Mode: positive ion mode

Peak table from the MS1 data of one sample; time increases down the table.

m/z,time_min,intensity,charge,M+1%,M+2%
588.499,16.91,5.2e1,-,-,-
546.460,16.91,3.5e1,-,-,-
535.465,16.91,2.9e1,-,-,-
703.644,16.91,2.2e1,-,-,-
362.913,16.91,1.6e1,-,-,-
646.572,16.92,6.9e1,1,53,-
596.569,16.92,5.9e1,-,-,-
576.503,16.92,5.7e1,-,-,-
229.135,16.92,4.1e1,-,-,-
575.483,16.92,3.6e1,-,-,-
708.651,16.92,3.1e1,-,-,-
521.444,16.92,1.8e1,-,-,-
756.684,16.92,1.8e1,-,-,-
701.630,16.92,1.8e1,-,-,-
136.024,16.92,1.5e1,-,-,-
170.098,16.92,1.4e1,-,-,-
690.623,16.93,5.1e1,-,-,-
674.595,16.93,4.5e1,-,-,-
560.476,16.93,4.1e1,-,-,-
567.527,16.93,3.8e1,-,-,-
480.421,16.93,1.8e1,-,-,-
610.584,16.94,5.9e1,-,-,-
638.593,16.94,5.6e1,-,-,-
265.956,16.94,5.5e1,-,-,-
551.493,16.94,3.8e1,-,-,-
718.634,16.94,3.3e1,-,-,-
525.478,16.94,2.6e1,-,-,-
728.639,16.94,2.1e1,-,-,-
719.658,16.94,2.0e1,-,-,-
505.404,16.94,1.6e1,-,-,-
217.100,16.94,1.6e1,-,-,-
186.145,16.94,1.5e1,-,-,-
624.598,16.95,5.7e1,-,-,-
652.622,16.95,5.0e1,-,-,-
602.515,16.95,4.5e1,-,-,-
609.568,16.95,4.4e1,-,-,-
565.501,16.95,4.2e1,-,-,-
585.474,16.95,2.8e1,-,-,-
659.553,16.95,2.6e1,-,-,-
590.521,16.95,6.1e1,-,-,-
638.611,16.95,4.3e1,-,-,-
273.158,16.95,3.8e1,-,-,-
443.317,16.95,1.7e1,-,-,-
952.515,16.96,4.0e1,-,-,-
278.199,16.96,3.3e1,-,-,-
673.602,16.96,1.5e1,-,-,-
486.477,16.96,1.5e1,-,-,-
251.173,16.98,7.8e1,-,-,-
571.438,16.98,2.3e1,-,-,-
821.491,16.98,2.3e1,-,-,-
149.025,16.98,1.7e1,-,-,-
284.175,16.99,7.7e1,-,-,-
392.299,16.99,7.2e1,-,-,-
254.239,16.99,5.6e1,-,-,-
193.156,16.99,5.0e1,-,-,-
1274.799,16.99,4.1e1,-,-,-
975.469,16.99,2.8e1,-,-,-
377.309,16.99,1.7e1,-,-,-
268.254,17.00,6.6e1,-,-,-
341.777,17.00,5.5e1,-,-,-
323.313,17.00,5.1e1,-,-,-
431.298,17.00,4.4e1,-,-,-
390.280,17.00,4.4e1,-,-,-
212.196,17.00,4.2e1,-,-,-
1275.831,17.00,3.5e1,-,-,-
587.475,17.00,3.3e1,-,-,-
1128.392,17.00,1.8e1,-,-,-
408.293,17.01,6.5e1,-,-,-
198.181,17.01,3.8e1,-,-,-
249.166,17.01,3.5e1,-,-,-
221.168,17.01,2.7e1,-,-,-
523.471,17.01,1.5e1,-,-,-
1127.398,17.02,1.9e1,-,-,-
173.131,17.02,1.8e1,-,-,-
1027.464,17.03,7.5e1,1,74,29
1066.475,17.03,4.1e1,-,-,-
1021.568,17.03,1.6e1,-,-,-
1027.474,17.04,7.2e1,1,77,30
523.458,17.04,2.8e1,-,-,-
599.465,17.04,2.6e1,-,-,-
567.306,17.04,2.1e1,-,-,-
559.439,17.04,2.0e1,-,-,-
887.389,17.04,1.8e1,-,-,-
853.387,17.05,7.3e1,1,56,-
894.418,17.05,4.9e1,-,-,-
690.637,17.05,4.9e1,-,-,-
588.492,17.05,4.4e1,-,-,-
674.610,17.05,4.2e1,-,-,-
597.563,17.05,3.5e1,-,-,-
793.538,17.05,1.8e1,-,-,-
650.609,17.06,7.6e1,-,-,-
413.244,17.06,6.5e1,-,-,-
652.615,17.06,6.4e1,-,-,-
915.372,17.06,4.1e1,-,-,-
551.483,17.06,3.7e1,-,-,-
935.459,17.06,3.4e1,-,-,-
587.483,17.06,3.2e1,-,-,-
667.628,17.06,3.2e1,-,-,-
789.461,17.06,2.1e1,-,-,-
500.481,17.06,2.0e1,-,-,-
